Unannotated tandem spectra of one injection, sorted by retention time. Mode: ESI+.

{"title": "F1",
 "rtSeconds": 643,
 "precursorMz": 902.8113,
 "peak_list": [[603.5278, 999], [902.8056, 697], [601.5135, 565], [605.5427, 507], [885.7843, 262], [629.5460, 256], [577.5158, 166], [575.5009, 93], [605.1404, 76], [265.2526, 61], [899.9185, 57], [339.2888, 52], [867.7712, 43], [263.2366, 36], [604.5651, 32], [604.9306, 22], [341.3036, 21], [631.5618, 21]]}

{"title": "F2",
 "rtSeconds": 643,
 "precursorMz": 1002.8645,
 "peak_list": [[603.5264, 999], [601.5139, 722], [605.5430, 705], [1002.8514, 370], [577.5173, 355], [629.5445, 311], [575.4880, 120], [265.2525, 105], [885.7828, 103], [339.2907, 95], [605.1367, 91], [599.5729, 78], [575.5203, 58], [629.5833, 56], [985.8907, 53], [885.8278, 51], [808.5759, 44], [247.2392, 38], [655.5594, 38], [118.0908, 34], [353.9233, 33], [942.7203, 32], [902.7909, 27], [144.1022, 26], [102.0910, 23], [627.5303, 22], [606.4623, 22], [600.9522, 22]]}

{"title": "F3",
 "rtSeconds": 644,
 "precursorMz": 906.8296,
 "peak_list": [[906.8236, 999], [606.5428, 137], [605.5349, 123], [607.5490, 119], [604.5337, 79], [608.5566, 43], [603.5288, 41], [609.5599, 28], [889.8037, 27], [633.5679, 22], [577.5038, 19], [576.5024, 18], [632.5515, 18], [580.5140, 12], [631.5561, 12], [602.5179, 12], [632.5804, 9], [59.0624, 8], [579.5330, 7], [578.5284, 6], [608.5865, 6], [582.5541, 5]]}

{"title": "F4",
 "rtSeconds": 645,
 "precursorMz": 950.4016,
 "peak_list": [[950.4009, 999], [645.9409, 520], [613.8881, 268], [612.8780, 32], [646.9493, 26], [644.9427, 24], [614.8755, 20], [603.5412, 18], [644.9166, 13], [612.9120, 11], [644.9786, 11]]}

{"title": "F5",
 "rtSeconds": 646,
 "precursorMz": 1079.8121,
 "peak_list": [[1079.8186, 999], [195.0355, 910], [1019.9335, 59], [369.3542, 53], [116.9712, 39], [370.3577, 29], [1062.9500, 25], [184.0708, 21]]}

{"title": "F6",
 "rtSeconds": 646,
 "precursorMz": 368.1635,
 "peak_list": [[307.9794, 999], [351.2823, 330], [333.2711, 252], [333.2458, 138], [323.9795, 136], [351.2373, 94], [205.8844, 72], [195.0292, 70], [102.0921, 51], [351.3127, 47]]}

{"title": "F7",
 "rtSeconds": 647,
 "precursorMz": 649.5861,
 "peak_list": [[649.5864, 999], [369.3517, 257], [361.3102, 121], [373.3075, 77], [347.2922, 20], [387.3258, 19], [441.3729, 19], [81.0716, 17], [243.2097, 12], [313.2878, 12], [319.2574, 11], [259.2381, 10], [287.2766, 10], [149.1313, 10], [189.1607, 9], [233.2251, 9], [205.1946, 9], [161.1319, 8], [217.1952, 8], [203.1775, 8], [355.3312, 8], [301.2849, 8], [273.2605, 7], [229.1961, 7], [147.1168, 7], [215.1780, 7], [173.1341, 7], [135.1164, 7]]}

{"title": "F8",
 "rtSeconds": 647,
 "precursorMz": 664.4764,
 "peak_list": [[369.3474, 999], [647.5555, 284], [608.3853, 207], [552.3309, 115], [496.2689, 103], [629.5453, 100], [195.0402, 56], [496.2833, 42], [367.3285, 42], [259.2395, 33], [629.5244, 27], [629.6743, 27], [495.2636, 24], [646.3377, 21], [646.6212, 21]]}

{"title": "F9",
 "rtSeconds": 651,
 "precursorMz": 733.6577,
 "peak_list": [[733.6500, 999], [59.0630, 304], [369.3516, 220], [184.0725, 48], [259.2319, 33], [525.0392, 25], [410.4043, 25], [195.0470, 19], [243.2064, 17], [195.0312, 15], [673.3569, 14], [147.1133, 13], [217.1946, 12], [185.0695, 11], [163.1506, 11]]}

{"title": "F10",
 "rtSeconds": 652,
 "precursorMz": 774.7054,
 "peak_list": [[774.7103, 999], [100.1137, 271], [345.2068, 167], [346.2078, 95], [715.4535, 59], [369.3626, 45], [184.0681, 38], [370.3553, 32], [757.3342, 30], [369.3430, 29], [370.3355, 24], [147.1171, 23], [55.0568, 18], [370.3721, 16], [346.2233, 13], [124.1226, 12], [83.0902, 10], [83.0830, 8], [184.0834, 8], [135.1170, 6], [445.2137, 6]]}

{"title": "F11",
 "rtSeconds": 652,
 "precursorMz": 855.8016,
 "peak_list": [[581.5363, 999], [582.5413, 952], [553.5049, 796], [580.5356, 615], [554.5069, 470], [579.5287, 439], [551.5017, 316], [552.5018, 289], [697.5779, 106], [599.4898, 64], [573.4843, 53], [577.5207, 48], [427.2145, 47], [853.0016, 44]]}

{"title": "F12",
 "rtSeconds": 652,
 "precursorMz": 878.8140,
 "peak_list": [[605.5432, 999], [577.5128, 970], [579.5274, 949], [878.8055, 691], [551.5004, 124], [861.7827, 80], [875.9902, 64], [578.5204, 50], [265.2523, 49], [239.2360, 35], [607.5549, 33], [603.6086, 30], [604.5342, 30], [575.6640, 29], [267.2678, 28], [341.3043, 23], [313.2729, 22]]}

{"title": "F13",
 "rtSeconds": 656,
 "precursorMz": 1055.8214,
 "peak_list": [[1055.8214, 999], [195.0353, 534], [785.6076, 49], [196.0393, 44], [909.7985, 35], [1038.0184, 33], [369.3597, 30], [116.9710, 29], [1037.9739, 28], [1038.0508, 28], [995.7706, 26], [910.8126, 21], [910.7736, 17], [995.9764, 16], [935.8115, 16], [371.3415, 15], [370.3498, 13], [912.8116, 13], [1038.8229, 11], [996.8129, 11]]}

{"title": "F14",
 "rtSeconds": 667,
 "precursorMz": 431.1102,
 "peak_list": [[237.0829, 999], [195.0353, 723], [116.9677, 168], [431.1125, 85], [134.9790, 38]]}

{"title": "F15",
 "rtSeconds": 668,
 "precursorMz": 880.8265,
 "peak_list": [[880.8210, 999], [579.5290, 545], [607.5592, 416], [551.4965, 79], [635.5928, 61], [580.5309, 54], [581.5306, 36], [606.5428, 36], [578.5205, 35], [624.4886, 20], [621.5697, 20], [602.5139, 19], [621.5984, 19], [663.6222, 18], [820.5872, 17], [577.5235, 16], [495.4340, 15], [878.0411, 14], [495.4494, 14], [523.4486, 12], [605.5895, 11], [593.5532, 11], [606.5757, 11]]}

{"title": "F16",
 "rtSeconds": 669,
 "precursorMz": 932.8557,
 "peak_list": [[932.8560, 999], [633.5757, 374], [603.5289, 209], [631.5594, 151], [659.5908, 138], [635.5903, 102], [605.5452, 83], [575.4993, 71], [577.5154, 63], [661.6047, 33], [915.8271, 13], [607.5592, 12]]}

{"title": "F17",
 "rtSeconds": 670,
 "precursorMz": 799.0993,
 "peak_list": [[411.0446, 999], [217.0173, 523], [605.0721, 313], [799.0986, 185], [587.0559, 42], [393.0356, 26]]}

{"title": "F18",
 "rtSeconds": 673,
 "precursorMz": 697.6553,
 "peak_list": [[697.6647, 999], [59.0641, 658], [582.5682, 294], [580.5278, 196], [398.3918, 162], [398.3788, 125], [399.3983, 97], [397.3750, 97], [195.0373, 91], [680.4375, 85], [680.6161, 42], [582.5375, 39], [329.2314, 29]]}

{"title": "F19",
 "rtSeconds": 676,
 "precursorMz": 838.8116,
 "peak_list": [[565.5500, 999], [537.5220, 287], [821.7916, 135], [551.4993, 134], [579.5315, 105], [761.4968, 53], [778.6046, 47], [593.5801, 42], [773.5413, 26], [626.9985, 25], [779.6013, 25]]}

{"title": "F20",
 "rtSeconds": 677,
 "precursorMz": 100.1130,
 "peak_list": [[55.0571, 999], [83.0871, 764], [100.1129, 595], [53.0421, 42], [58.0665, 21]]}

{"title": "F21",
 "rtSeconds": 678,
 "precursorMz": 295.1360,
 "peak_list": [[237.0829, 999], [195.0357, 979], [116.9683, 567], [134.9792, 70], [152.9876, 35], [295.1377, 35], [196.0414, 27]]}

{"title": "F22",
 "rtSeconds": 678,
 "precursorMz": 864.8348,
 "peak_list": [[591.5670, 999], [565.5475, 785], [577.5158, 278], [563.5305, 207], [847.7915, 201], [593.5869, 166], [806.5712, 57], [549.4854, 51], [605.5475, 42], [479.4505, 32], [579.5356, 30], [550.6282, 29], [551.4943, 21], [579.5146, 20], [782.5396, 20]]}

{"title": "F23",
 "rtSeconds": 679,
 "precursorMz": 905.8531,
 "peak_list": [[606.5504, 999], [604.5333, 589], [605.5444, 571], [603.5381, 274], [632.5595, 119], [578.5156, 89], [608.5740, 63], [888.8233, 49], [632.5989, 47], [623.4968, 46], [870.7766, 45], [625.5370, 44], [601.5146, 43], [631.5696, 41], [577.5356, 36], [603.5809, 30], [631.5943, 29]]}

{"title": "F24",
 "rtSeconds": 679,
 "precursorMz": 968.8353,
 "peak_list": [[968.8486, 999], [671.5793, 367], [669.5956, 204], [603.5353, 52], [951.8550, 46], [951.8983, 30], [695.5961, 23], [647.5878, 18], [575.5052, 18], [951.8256, 12], [601.5024, 10], [601.5282, 9], [599.4929, 9], [774.6260, 8]]}

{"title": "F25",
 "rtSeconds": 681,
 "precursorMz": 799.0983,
 "peak_list": [[411.0447, 999], [217.0177, 594], [605.0737, 294], [799.1006, 180], [587.0596, 45], [393.0336, 32]]}

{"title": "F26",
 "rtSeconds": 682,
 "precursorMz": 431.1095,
 "peak_list": [[237.0832, 999], [195.0358, 685], [116.9678, 191], [431.1106, 97], [134.9779, 39]]}

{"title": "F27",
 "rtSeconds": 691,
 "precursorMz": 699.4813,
 "peak_list": [[699.4886, 999], [601.5113, 282], [579.5312, 213], [682.4697, 25], [579.5677, 22], [429.2251, 20], [447.2579, 15], [253.2592, 12], [309.1357, 11], [639.1646, 10], [365.0993, 9], [537.4774, 9], [120.9672, 7]]}

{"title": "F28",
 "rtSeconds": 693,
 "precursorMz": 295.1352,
 "peak_list": [[237.0830, 999], [195.0358, 998], [116.9684, 583], [134.9786, 63], [295.1349, 42], [196.0395, 33], [152.9892, 24]]}

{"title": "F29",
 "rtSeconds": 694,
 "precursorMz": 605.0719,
 "peak_list": [[217.0172, 999], [411.0440, 898], [605.0765, 117]]}

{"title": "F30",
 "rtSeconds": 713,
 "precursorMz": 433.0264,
 "peak_list": [[238.9993, 999], [433.0253, 382], [195.0348, 240], [239.0888, 237], [217.0166, 167], [238.0849, 128], [237.0820, 105], [314.9858, 98], [372.9428, 93], [116.9681, 76], [196.0386, 73], [197.0418, 69], [345.0589, 65], [263.0552, 52], [268.9932, 47], [416.2546, 40], [149.0236, 27], [303.0140, 27], [186.9939, 25], [104.9933, 25], [262.9809, 23], [321.0482, 22]]}

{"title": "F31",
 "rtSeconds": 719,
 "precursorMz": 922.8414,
 "peak_list": [[922.8527, 999], [623.5717, 741], [649.5896, 564], [369.3504, 85], [367.3383, 36], [819.0345, 27], [651.5986, 24], [837.6841, 24], [537.4974, 19], [577.5135, 18], [905.8328, 15]]}

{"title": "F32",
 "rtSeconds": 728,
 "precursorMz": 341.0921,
 "peak_list": [[259.0641, 999], [171.0547, 125], [217.0165, 64], [152.0617, 52], [229.0396, 51], [221.0170, 35], [220.9309, 33], [165.0689, 32], [151.9698, 31], [306.2500, 30], [59.0627, 28], [280.9872, 25], [146.0591, 25], [228.0930, 25], [236.9485, 24], [280.9283, 23], [280.9605, 22], [239.0055, 21]]}

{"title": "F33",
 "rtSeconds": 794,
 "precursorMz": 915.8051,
 "peak_list": [[915.8066, 999], [721.4875, 138], [59.0629, 49], [721.5526, 21], [253.0933, 15], [195.0372, 11], [721.5924, 10]]}

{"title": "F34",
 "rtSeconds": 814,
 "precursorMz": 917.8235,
 "peak_list": [[917.8177, 999], [59.0625, 49], [822.4720, 28], [832.5726, 24], [835.6583, 11], [840.4864, 8], [723.5111, 7], [864.5613, 6]]}

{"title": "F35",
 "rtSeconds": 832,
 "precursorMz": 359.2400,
 "peak_list": [[359.2401, 999], [342.0974, 172], [239.0003, 163], [217.0178, 92], [299.0131, 84], [341.3026, 49], [298.9555, 44], [257.9717, 21], [256.9645, 19], [123.0901, 13], [267.2679, 11], [227.0607, 11], [299.1961, 11], [296.9616, 10], [59.0625, 9], [232.9922, 9], [230.0484, 9], [314.9653, 9], [136.9240, 8], [254.9707, 7], [178.9673, 7], [181.9230, 6], [80.9485, 6], [121.0036, 6], [196.9494, 5], [216.9528, 5], [153.0676, 5], [128.9558, 5]]}

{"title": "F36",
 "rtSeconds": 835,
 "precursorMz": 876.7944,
 "peak_list": [[876.7924, 999], [577.5153, 561], [603.5293, 335], [579.5216, 25], [576.5074, 22], [575.5006, 21], [605.5450, 18], [602.5205, 17], [578.5165, 16]]}

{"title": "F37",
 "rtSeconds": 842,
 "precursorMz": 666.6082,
 "peak_list": [[369.3494, 999], [666.6157, 370], [524.9727, 29], [648.6412, 28], [243.2082, 27], [551.5101, 24], [147.1172, 22]]}

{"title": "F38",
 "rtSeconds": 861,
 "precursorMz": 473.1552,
 "peak_list": [[237.0820, 999], [195.0351, 830], [473.1553, 228], [116.9680, 172], [279.0915, 133], [390.9692, 48], [134.9782, 37], [412.9616, 27], [308.9597, 24], [413.2684, 20]]}

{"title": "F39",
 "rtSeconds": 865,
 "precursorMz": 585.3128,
 "peak_list": [[195.0358, 999], [585.3047, 276], [524.9763, 152], [420.9677, 85], [116.9677, 83], [373.0512, 53], [259.0628, 51], [550.4931, 48], [541.2477, 48], [196.0370, 46], [525.0217, 45], [502.9710, 38], [481.0078, 33], [371.0533, 33], [372.0527, 32], [217.0180, 29], [464.9670, 28], [508.3324, 28], [134.9776, 26], [338.9650, 25], [527.1547, 25], [391.2365, 23], [309.1322, 22], [480.9232, 21], [480.9533, 21], [355.0163, 21], [344.9748, 20]]}

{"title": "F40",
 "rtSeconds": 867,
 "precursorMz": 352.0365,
 "peak_list": [[232.9825, 999], [293.0032, 639], [148.8882, 259], [250.9936, 201], [146.8734, 179], [352.0406, 149], [311.0157, 96], [292.0205, 65], [195.0343, 46], [335.2780, 46], [59.0619, 36], [232.9175, 24], [190.9373, 22]]}

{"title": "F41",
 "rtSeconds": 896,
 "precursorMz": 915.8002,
 "peak_list": [[915.8026, 999], [721.4781, 150], [59.0625, 55], [253.0919, 22], [855.4861, 19], [721.5456, 15], [833.6058, 11], [195.0387, 8], [721.5826, 5]]}

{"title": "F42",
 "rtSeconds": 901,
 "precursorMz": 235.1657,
 "peak_list": [[235.1687, 999], [193.0196, 274], [217.0176, 178], [179.1051, 175], [114.9519, 132], [156.9992, 109], [98.9755, 86], [158.0121, 85], [132.9627, 82], [218.1113, 65], [128.9676, 48], [57.0726, 44], [133.9678, 32], [217.0491, 22], [97.9917, 21], [116.9694, 20], [175.0102, 19], [108.9248, 18], [130.9834, 18], [90.9183, 15], [157.0173, 14], [123.0445, 14], [174.0833, 13], [174.9939, 11], [159.0136, 10], [88.9377, 10], [74.9314, 9], [153.0598, 9]]}

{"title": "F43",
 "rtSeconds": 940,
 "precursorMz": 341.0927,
 "peak_list": [[259.0645, 999], [171.0554, 104], [217.0174, 83], [152.0623, 68], [165.0699, 45], [281.0493, 43], [280.9506, 39], [59.0636, 37], [146.0603, 33], [236.9456, 33], [258.9680, 31], [229.0399, 29], [280.9260, 27], [281.0292, 27], [98.9742, 26], [220.9452, 25], [215.0236, 25], [222.0077, 22], [167.0838, 22]]}

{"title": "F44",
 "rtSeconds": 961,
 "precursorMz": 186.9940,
 "peak_list": [[104.9929, 999], [169.9666, 336], [186.9956, 272], [127.9562, 254], [145.9641, 27], [127.0941, 25], [127.0859, 22]]}

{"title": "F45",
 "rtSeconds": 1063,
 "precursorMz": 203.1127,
 "peak_list": [[82.9991, 999], [101.0096, 994], [143.0548, 877], [203.1095, 251], [101.9511, 232], [143.0347, 212], [161.0667, 186], [143.0200, 179], [144.0328, 118], [111.0040, 113], [119.0210, 101], [84.0004, 92], [162.0069, 87], [142.0350, 68], [125.0250, 68], [142.9759, 66], [161.0371, 64], [185.0913, 56], [155.0772, 55], [125.0681, 38], [161.1003, 38], [159.1152, 37], [84.9984, 36], [173.1105, 33], [101.9715, 32], [95.0626, 31], [185.9718, 31], [102.0108, 30]]}

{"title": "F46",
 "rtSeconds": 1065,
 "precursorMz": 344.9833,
 "peak_list": [[262.9814, 999], [344.9839, 842], [104.9930, 271], [181.0139, 225], [328.0820, 111], [180.9771, 62], [199.0240, 47], [225.0054, 47], [241.0708, 47], [285.0649, 36]]}

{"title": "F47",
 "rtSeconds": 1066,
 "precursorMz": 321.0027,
 "peak_list": [[238.9981, 999], [321.0021, 360], [200.9687, 159], [260.9583, 156], [262.9789, 112], [218.9799, 72], [157.0288, 55], [261.0272, 48], [98.9780, 46], [104.9932, 40], [156.9703, 34], [238.9343, 33], [260.9886, 31], [242.9763, 31], [260.8928, 28], [240.9850, 27], [80.9502, 27], [262.9962, 27], [261.0824, 25], [242.9304, 24], [158.9965, 24], [200.9180, 22], [259.0049, 22], [238.2493, 21], [172.9429, 20]]}

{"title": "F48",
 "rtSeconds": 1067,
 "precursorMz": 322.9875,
 "peak_list": [[262.9809, 999], [104.9927, 227], [98.9760, 132], [159.0321, 104], [322.9908, 64], [219.0888, 52], [180.9775, 43], [158.9962, 36], [263.9913, 31], [129.1040, 30], [203.0213, 30], [160.9743, 27], [177.0432, 26], [220.9709, 24], [219.0534, 24], [263.0385, 21], [278.9216, 21]]}

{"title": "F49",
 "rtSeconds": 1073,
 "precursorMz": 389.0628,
 "peak_list": [[195.0362, 999], [116.9686, 289], [371.0533, 211], [389.0639, 74], [134.9785, 40]]}

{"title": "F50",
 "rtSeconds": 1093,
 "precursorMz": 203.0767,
 "peak_list": [[82.9992, 999], [101.0084, 992], [143.0537, 703], [143.0189, 264], [161.0695, 161], [167.0793, 147], [119.0227, 111], [203.0779, 72], [111.0041, 67], [129.0672, 58], [162.0314, 48], [143.0784, 45], [186.1127, 35]]}

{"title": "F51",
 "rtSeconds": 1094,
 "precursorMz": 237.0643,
 "peak_list": [[116.9685, 999], [195.0356, 789], [98.9760, 223], [158.9977, 132], [134.9791, 97], [159.0315, 96], [88.9373, 66], [114.9525, 42], [152.9868, 23], [219.0932, 22]]}

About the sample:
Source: Homo sapiens
Study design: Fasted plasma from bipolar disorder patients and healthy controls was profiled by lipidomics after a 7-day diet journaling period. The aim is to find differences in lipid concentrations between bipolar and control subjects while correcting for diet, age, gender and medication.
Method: positive mode QTOF
Material: fasted plasma
Clinical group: healthy control
Study: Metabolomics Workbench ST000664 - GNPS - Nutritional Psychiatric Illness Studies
